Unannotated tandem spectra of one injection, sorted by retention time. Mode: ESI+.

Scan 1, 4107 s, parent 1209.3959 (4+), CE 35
Product m/z	rel_int
1792.0624	0.74
1556.8213	0.45
1461.4626	0.77
1394.2882	0.96
1358.0001	0.45
1236.8877	0.49
1171.7456	0.73
1169.1741	1.00
1156.6761	0.85
1149.7037	0.48
1037.6382	0.44
978.3229	0.52
941.6625	0.54
654.4941	0.46

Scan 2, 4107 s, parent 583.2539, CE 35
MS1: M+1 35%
Product m/z	rel_int
566.4573	0.09
565.3624	0.17
540.4485	0.02
539.3707	0.05
300.2938	0.02
299.2092	0.11
298.1727	0.18
297.1530	1.00
269.1472	0.05
237.1544	0.02
209.0555	0.03

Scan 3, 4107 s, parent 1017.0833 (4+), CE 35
Product m/z	rel_int
1268.7855	0.91
1247.5074	0.70
1218.7975	0.38
1212.6624	0.39
1183.6467	0.67
1155.8286	0.50
1063.6150	0.70
1000.4929	0.41
999.2766	0.62
970.9126	1.00
885.4365	0.33
878.6659	0.51
851.0754	0.52
765.6801	0.39

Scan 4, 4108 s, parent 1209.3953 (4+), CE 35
Product m/z	rel_int
1379.0844	0.17
1193.0378	0.77
1191.6487	0.51
1190.7295	1.00
1164.4551	0.30
1011.4111	0.21
974.1272	0.30
773.5607	0.22
755.2507	0.47
510.2878	0.35
495.6029	0.18
481.3452	0.26

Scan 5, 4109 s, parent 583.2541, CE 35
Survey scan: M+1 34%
Product m/z	rel_int
567.3703	0.02
566.3765	0.09
565.3676	0.18
540.4374	0.02
539.4117	0.04
299.2615	0.11
298.1454	0.18
297.1255	1.00
269.2975	0.04
209.1741	0.03

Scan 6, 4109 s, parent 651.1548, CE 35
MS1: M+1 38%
Product m/z	rel_int
632.4652	0.03
565.1796	0.06
519.2082	0.64
475.3227	0.04
433.1997	0.04
403.1262	0.02
271.0851	1.00

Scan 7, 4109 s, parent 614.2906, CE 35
Product m/z	rel_int
597.1793	0.40
596.2055	0.98
595.2922	1.00
586.4039	0.22
583.4289	0.28
581.3810	0.24
570.1833	0.20
569.2930	0.35
538.0135	0.15
452.3255	0.31
447.3455	0.29
432.2015	0.17
393.1934	0.14
341.3027	0.15

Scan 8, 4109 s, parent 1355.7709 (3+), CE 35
Product m/z	rel_int
1847.8490	0.12
1797.7030	0.46
1797.0061	1.00
1648.3937	0.28
1534.4708	0.12
1460.6829	0.13
1404.6732	0.15
1303.7383	0.16
1297.6807	0.14
1248.4639	0.13
1247.6416	0.75
1232.2169	0.47
1219.0691	0.16
1198.5354	0.98

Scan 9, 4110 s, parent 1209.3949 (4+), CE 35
Product m/z	rel_int
1519.3074	0.42
1165.1409	1.00
1163.6627	0.22
1151.6772	0.20
1149.6877	0.58
1134.9081	0.19
1079.6005	0.36
1053.1775	0.24
973.5205	0.33
916.8767	0.56
863.3276	0.24
739.2287	0.50
613.9523	0.34
586.4553	0.27

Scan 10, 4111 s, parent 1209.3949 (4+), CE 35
Product m/z	rel_int
1508.9865	0.33
1491.9498	0.25
1452.2333	0.28
1451.6068	0.48
1432.1354	0.29
1402.9081	0.27
1293.8584	0.30
1261.8013	1.00
1247.4015	0.26
1120.1082	0.43
1036.8386	0.26
959.8950	0.29
884.2715	0.35
844.0723	0.28

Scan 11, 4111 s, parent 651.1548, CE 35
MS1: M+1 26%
Product m/z	rel_int
633.2910	0.03
632.3282	0.02
565.1370	0.07
519.2476	0.56
501.2496	0.02
475.1927	0.03
433.1946	0.05
271.1351	1.00

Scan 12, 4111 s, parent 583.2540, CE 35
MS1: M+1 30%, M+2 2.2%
Product m/z	rel_int
566.3408	0.10
565.4106	0.15
539.3736	0.04
299.2047	0.12
298.1735	0.16
297.1530	1.00
269.1859	0.05
237.1485	0.02
209.1223	0.03

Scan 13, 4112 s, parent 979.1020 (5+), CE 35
Product m/z	rel_int
1487.5864	0.63
1394.6769	0.61
1393.9084	0.42
1320.8116	1.00
1192.5168	0.60
1189.7644	0.42
1156.4227	0.66
1120.9368	0.65
1116.4705	0.41
1110.1696	0.56
1072.9756	0.43
959.8985	0.50
958.9456	0.48
751.9957	0.39

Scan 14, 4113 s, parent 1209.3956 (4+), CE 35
Product m/z	rel_int
1875.5642	0.26
1792.9989	0.35
1766.4711	0.26
1476.8314	1.00
1350.3673	0.77
1348.9088	0.28
1285.3186	0.30
1261.3644	0.80
1191.6198	0.78
1155.7233	0.26
1081.3502	0.52
1037.8492	0.30
1036.9559	0.43
979.7650	0.29

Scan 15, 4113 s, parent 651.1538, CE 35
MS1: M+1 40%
Product m/z	rel_int
565.0576	0.05
519.2289	0.63
475.2556	0.03
433.0486	0.05
271.0434	1.00

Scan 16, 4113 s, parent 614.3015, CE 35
Product m/z	rel_int
604.9778	0.46
596.4025	0.89
595.4270	1.00
580.0360	0.21
577.4925	0.31
569.4443	0.75
568.1273	0.19
485.4799	0.43
483.3769	0.32
476.2710	0.24
453.3204	0.34
411.3368	0.25
346.1957	0.20
341.3713	0.23

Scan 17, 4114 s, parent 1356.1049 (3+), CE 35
Product m/z	rel_int
1847.4254	0.09
1796.7960	1.00
1648.0865	0.11
1460.5804	0.08
1404.1422	0.08
1381.4692	0.04
1303.8416	0.16
1247.9326	0.18
1247.2454	0.26
1231.8699	0.10
1218.9491	0.10
1212.3112	0.04
1198.1002	0.37
570.7719	0.07

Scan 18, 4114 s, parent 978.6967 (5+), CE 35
Product m/z	rel_int
1487.2811	0.35
1394.7189	0.35
1320.4141	1.00
1191.7367	0.34
1189.0375	0.34
1156.3704	0.36
1121.0027	0.37
1116.6439	0.41
959.3375	0.27
893.4783	0.24
843.4034	0.25
752.2204	0.32
702.0084	0.37
634.1650	0.40

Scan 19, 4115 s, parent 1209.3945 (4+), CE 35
Product m/z	rel_int
1738.8527	0.22
1610.3427	0.26
1464.6976	0.29
1452.5175	0.20
1359.0485	0.28
1306.3484	0.28
1272.8928	0.29
1261.8252	1.00
1193.1973	0.19
1183.6970	0.19
1172.4568	0.24
1163.7295	0.37
1103.5155	0.49
1048.7722	0.24

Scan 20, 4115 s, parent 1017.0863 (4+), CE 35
Product m/z	rel_int
1268.5680	0.43
1247.3071	0.34
1198.3862	0.21
1183.3655	0.55
1156.3597	0.29
1155.4445	0.57
1064.2566	0.27
1063.6034	0.57
999.1978	0.56
970.7883	1.00
914.4761	0.19
878.7588	0.69
777.7193	0.22
765.6675	0.55

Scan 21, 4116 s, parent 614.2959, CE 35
Product m/z	rel_int
596.4429	0.72
595.3580	1.00
586.6989	0.16
585.5089	0.20
584.5657	0.20
572.3162	0.15
570.3672	0.21
553.6141	0.17
540.9193	0.15
510.3717	0.27
481.2268	0.15
479.2766	0.15
452.2959	0.20
371.4444	0.14

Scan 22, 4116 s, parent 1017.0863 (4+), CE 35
Product m/z	rel_int
1351.6320	0.78
1268.7095	0.48
1219.5442	0.42
998.5364	1.00
993.3911	0.43
989.5757	0.66
979.9930	0.81
941.5667	0.47
931.3158	0.45
796.0620	0.48
730.2667	0.45
725.3667	0.59
434.3590	0.44
308.2356	0.52

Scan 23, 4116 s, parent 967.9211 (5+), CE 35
Product m/z	rel_int
1261.5732	0.32
1212.2444	0.13
1107.2877	0.49
1103.7368	0.09
1102.9321	1.00
1070.5244	0.34
1064.4985	0.13
1054.7131	0.34
1044.8984	0.09
949.7575	0.20
946.4855	0.48
933.9158	0.10
872.7612	0.71
410.2001	0.19

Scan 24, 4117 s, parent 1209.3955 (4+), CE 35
Product m/z	rel_int
1757.7753	0.10
1477.2975	0.12
1476.6428	1.00
1470.6836	0.55
1451.2565	0.20
1449.7792	0.09
1427.8225	0.08
1394.1509	0.28
1391.7889	0.15
1356.1992	0.15
1261.7385	0.32
1196.5854	0.09
1159.2722	0.09
853.0092	0.20

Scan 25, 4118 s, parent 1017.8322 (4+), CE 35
Product m/z	rel_int
1268.9065	0.36
1247.3594	0.47
1183.2620	0.21
1155.6780	1.00
1154.8281	0.30
1120.1874	0.34
1076.7317	0.37
1063.9668	0.81
999.3986	0.48
970.8527	0.95
957.4832	0.26
914.8464	0.25
878.7310	0.90
765.4128	0.37

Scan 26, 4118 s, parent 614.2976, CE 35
Product m/z	rel_int
596.4054	0.78
595.3586	1.00
581.3586	0.49
572.7299	0.26
569.4053	0.66
533.4675	0.40
525.8455	0.33
521.3912	0.27
517.7482	0.27
514.1643	0.29
479.5226	0.54
448.4758	0.25
354.9615	0.27
341.7643	0.25

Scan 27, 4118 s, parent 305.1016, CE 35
Product m/z	rel_int
287.2592	0.03
203.0226	1.00

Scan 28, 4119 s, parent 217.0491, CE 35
Product m/z	rel_int
201.9664	1.00
199.0338	0.03
189.0517	0.24
184.9998	0.33
172.9796	0.16
161.0077	0.08

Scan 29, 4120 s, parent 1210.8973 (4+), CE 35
Product m/z	rel_int
1476.9760	1.00
1471.0453	0.11
1464.8022	0.10
1427.9277	0.32
1421.9249	0.06
1394.0823	0.30
1356.5405	0.17
1261.9507	0.46
1192.6206	0.08
1168.7688	0.11
1163.3054	0.06
1096.2288	0.07
1054.6046	0.10
1036.4895	0.08

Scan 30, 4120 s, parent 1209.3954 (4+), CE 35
Product m/z	rel_int
1714.1019	0.19
1496.7133	0.41
1191.6550	1.00
1114.8920	0.15
1110.2749	0.12
1045.4351	0.34
1028.4510	0.72
974.3046	0.14
778.8943	0.11
570.6809	0.24
517.4066	0.29

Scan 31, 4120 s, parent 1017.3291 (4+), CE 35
Product m/z	rel_int
1268.7773	0.33
1247.4238	0.69
1183.2529	0.40
1155.9071	0.93
1154.6248	0.33
1120.7399	0.28
1063.4675	1.00
971.2668	0.80
970.5963	0.59
914.1793	0.39
878.7827	0.42
855.3068	0.44
787.0336	0.37
765.4495	0.32

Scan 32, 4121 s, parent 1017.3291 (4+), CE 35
Product m/z	rel_int
1155.8760	0.31
999.9150	0.41
999.1837	0.33
998.3518	1.00
983.0815	0.75
967.0938	0.36
952.1459	0.32
941.4911	0.38
901.7861	0.50
871.2323	0.49
836.5509	0.74
791.4563	0.40
689.5964	0.82
573.3378	0.38

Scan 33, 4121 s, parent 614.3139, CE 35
Product m/z	rel_int
597.1136	0.39
596.3690	0.55
595.6450	1.00
586.0779	0.37
580.3170	0.16
573.1705	0.17
570.2828	0.22
569.3151	0.18
568.2852	0.33
539.7283	0.19
533.7500	0.21
526.5577	0.17
472.4102	0.21
448.1525	0.14

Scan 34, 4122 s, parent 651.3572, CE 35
Product m/z	rel_int
633.3132	0.06
565.1418	0.06
519.1270	0.70
475.2628	0.03
433.1515	0.03
403.1121	0.03
271.1763	1.00

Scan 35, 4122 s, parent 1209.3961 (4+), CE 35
Product m/z	rel_int
1476.9750	1.00
1476.2416	0.36
1470.9845	0.12
1464.8358	0.23
1461.2535	0.09
1427.7445	0.21
1394.1300	0.54
1347.0420	0.10
1290.3041	0.10
1262.3552	0.13
1261.6342	0.47
1256.4904	0.18
1192.4507	0.11
1036.5623	0.10

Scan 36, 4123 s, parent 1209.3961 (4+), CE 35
Product m/z	rel_int
1852.7556	0.31
1190.9541	0.56
1179.3383	0.49
1154.7397	0.26
1130.6685	0.60
1085.8176	0.26
1079.4550	0.23
1074.5226	0.17
1059.6362	0.17
1047.0227	0.25
1046.2844	1.00
991.8756	0.27
970.8038	0.40
866.6217	0.32

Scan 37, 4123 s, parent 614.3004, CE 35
Product m/z	rel_int
605.5496	0.35
597.2614	0.24
596.3221	1.00
595.3519	0.77
587.4681	0.35
586.4346	0.19
582.0037	0.15
577.6154	0.16
567.2482	0.15
540.2311	0.18
534.8533	0.24
533.7712	0.29
438.4326	0.16
397.2708	0.25

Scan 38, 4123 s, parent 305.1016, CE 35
Product m/z	rel_int
287.2638	0.04
203.0052	1.00

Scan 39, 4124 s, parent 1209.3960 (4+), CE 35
Product m/z	rel_int
1508.3597	0.75
1460.1005	0.50
1306.5295	0.68
1239.8165	0.96
1191.6772	1.00
1173.6204	0.82
1171.1244	0.82
1164.6809	0.45
1147.7375	0.40
1117.2135	0.35
1062.2109	0.50
882.3551	0.48
857.3508	0.99
804.1891	0.89

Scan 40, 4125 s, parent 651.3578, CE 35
Product m/z	rel_int
633.4341	0.04
632.4052	0.02
565.2130	0.04
519.1323	0.65
475.2009	0.05
433.2156	0.04
403.1569	0.02
271.0730	1.00

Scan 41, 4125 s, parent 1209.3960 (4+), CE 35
Product m/z	rel_int
1190.7120	0.89
1136.1897	0.66
1079.5868	0.17
1044.5764	0.12
986.3463	0.16
964.8898	0.63
881.1785	1.00
879.3593	0.36
811.4346	0.48
737.6091	0.60
726.8598	0.17

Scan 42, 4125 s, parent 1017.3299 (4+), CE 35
Product m/z	rel_int
1477.2047	0.14
1132.2317	0.10
1126.5518	0.16
998.5780	1.00
990.6689	0.12
970.3660	0.16
941.9100	0.18
900.6465	0.24
836.4706	0.39
832.7611	0.11
793.1625	0.10
706.3833	0.09
650.9358	0.11
412.1965	0.10

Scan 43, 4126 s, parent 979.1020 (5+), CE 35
Product m/z	rel_int
1487.2330	0.51
1394.9142	0.58
1394.1276	0.69
1321.0902	1.00
1192.0312	0.85
1156.3794	0.52
1120.8058	0.48
1109.8312	0.50
960.4081	0.58
959.3555	0.45
950.2204	0.50
945.8550	0.44
893.6308	0.49
701.8308	0.53

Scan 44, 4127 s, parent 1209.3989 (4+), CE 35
Product m/z	rel_int
1756.4205	0.34
1470.2522	0.36
1443.7235	0.48
1427.5432	1.00
1407.8494	0.26
1384.0383	0.21
1229.7178	0.36
1191.7939	0.26
1118.7936	0.33
1065.7277	0.60
1036.7285	0.22
951.6733	0.23
636.1994	0.32
520.9614	0.23

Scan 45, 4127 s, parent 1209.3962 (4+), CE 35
Product m/z	rel_int
1452.2567	0.69
1451.4224	0.36
1284.8201	1.00
1170.5111	0.45
1147.6687	0.25
1126.4211	0.76
1123.8304	0.49
1048.6802	0.29
1047.5377	0.29
902.8702	0.45
835.4081	0.84
803.5678	0.40
756.1804	0.57
545.4451	0.43

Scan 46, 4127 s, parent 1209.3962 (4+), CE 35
Product m/z	rel_int
1757.1047	0.60
1257.2153	0.70
1191.4688	0.63
1188.4189	0.37
1182.0574	0.38
1165.9027	0.46
1156.2183	0.50
1155.1174	0.61
1126.3848	0.38
1087.7539	0.94
1047.6530	0.70
1036.4834	1.00
808.6362	0.44
654.2280	0.42

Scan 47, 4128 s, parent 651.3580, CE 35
Product m/z	rel_int
632.5351	0.03
565.1758	0.05
519.1086	0.63
501.2309	0.02
475.1832	0.03
433.1733	0.06
403.1768	0.02
271.0979	1.00

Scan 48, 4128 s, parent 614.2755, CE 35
Product m/z	rel_int
596.1432	1.00
595.2776	0.51
581.2299	0.33
556.0592	0.13
550.3807	0.18
533.5934	0.26
527.4606	0.28
525.4487	0.11
509.5422	0.12
458.3774	0.11
449.9313	0.23
444.3008	0.11
436.3401	0.11
313.0880	0.10

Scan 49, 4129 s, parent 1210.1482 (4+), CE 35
Product m/z	rel_int
1529.7010	0.35
1451.2841	0.41
1420.8649	0.39
1399.8688	0.40
1355.7338	0.66
1306.7932	0.40
1285.7488	0.35
1245.8948	1.00
1192.8711	0.44
1191.6033	0.56
1079.9963	0.89
1052.1626	0.34
1036.5880	0.41
950.6624	0.41

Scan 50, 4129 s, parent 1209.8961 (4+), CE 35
Product m/z	rel_int
1961.5173	0.12
1560.0371	0.22
1448.3389	0.12
1258.0568	0.14
1191.7451	1.00
1173.7318	0.32
1155.2922	0.14
1147.5320	0.26
1065.3550	0.10
1014.0212	0.14
972.6466	0.10
743.2766	0.23
736.3825	0.25
707.1661	0.08

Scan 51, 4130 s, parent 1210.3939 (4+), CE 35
Product m/z	rel_int
1891.3866	0.58
1703.5040	0.71
1476.4612	0.99
1281.3367	0.64
1191.8019	1.00
1120.5771	0.64
1046.3916	0.58
1036.5331	0.58
1034.2804	0.60
746.6874	0.81
693.5263	0.59
630.9995	0.79
609.3832	0.57
517.4221	0.65

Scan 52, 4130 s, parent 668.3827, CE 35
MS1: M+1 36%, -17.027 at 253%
Product m/z	rel_int
650.5159	0.80
649.5641	1.00
632.6430	0.46
623.0698	0.26
582.3436	0.25
565.4695	0.28
558.7177	0.24
507.1547	0.20
497.8732	0.26
486.3021	0.26
455.0731	0.29
385.3740	0.19
373.6877	0.43
309.1432	0.17

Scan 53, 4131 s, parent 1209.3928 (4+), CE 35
Product m/z	rel_int
1393.5275	0.78
1344.6910	0.76
1311.0507	1.00
1291.2253	0.62
1261.3595	0.64
1255.0288	0.48
1188.5551	0.49
1183.8101	0.47
978.2079	0.56
959.4874	0.83
894.7437	0.59
777.5833	0.43
751.2697	0.52
672.6589	0.55

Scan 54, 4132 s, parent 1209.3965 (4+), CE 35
Product m/z	rel_int
1963.3939	0.36
1499.1953	0.42
1476.4039	0.66
1470.4283	0.49
1451.6447	0.34
1433.5886	0.51
1432.4150	0.35
1376.0117	0.42
1367.4824	1.00
1356.0060	0.41
1191.8284	0.84
1164.7677	0.40
1127.3838	0.51
582.5751	0.40

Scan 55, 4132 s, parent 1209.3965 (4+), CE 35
Product m/z	rel_int
1695.9115	0.13
1192.5947	0.22
1191.7952	0.56
1186.1301	0.23
1150.0139	0.62
1148.6963	0.14
1144.7369	1.00
1109.7288	0.18
1007.3621	0.11
994.9353	0.38
879.6088	0.24
786.7134	0.44
676.6335	0.44
540.1735	0.56

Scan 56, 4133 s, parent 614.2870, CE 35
Product m/z	rel_int
596.3434	1.00
595.1591	0.65
577.4654	0.23
569.5291	0.22
541.1650	0.16
534.1644	0.14
533.3801	0.18
511.2772	0.12
497.4294	0.13
495.3460	0.12
475.3943	0.12
439.8271	0.16
437.4140	0.20
321.2727	0.12

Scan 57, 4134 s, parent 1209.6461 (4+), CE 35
Product m/z	rel_int
1844.2122	0.37
1830.7474	0.21
1191.8000	0.78
1147.9204	0.46
1133.2598	1.00
1092.5493	0.40
1046.7286	0.38
956.7811	0.34
811.6204	0.37
741.6234	0.33
722.4213	0.16
538.5765	0.87
491.5014	0.44
396.4553	0.21

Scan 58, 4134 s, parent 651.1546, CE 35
Product m/z	rel_int
633.3325	0.04
565.2465	0.07
519.2488	0.64
433.0256	0.04
403.1913	0.02
271.1243	1.00

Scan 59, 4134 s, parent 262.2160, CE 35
Product m/z	rel_int
203.1273	1.00

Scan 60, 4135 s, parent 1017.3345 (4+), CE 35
Product m/z	rel_int
1268.5432	0.74
1247.6914	0.60
1155.6742	0.62
1147.1125	0.44
1120.0127	0.54
999.0762	0.66
984.2159	0.67
981.2373	0.69
970.5382	0.48
957.3464	1.00
899.0382	0.61
878.8046	0.84
725.6028	0.56
518.8538	0.43

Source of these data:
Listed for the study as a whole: Petroselinum crispum, blank sample
Acquired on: LTQ-FT (Thermo Fisher Scientific)
Run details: tissue: shoot; cultivar: Paramount; organism: Petroselinum crispum; treatment: cultivation shelf grown
Title: LC-MS analysis of parsley
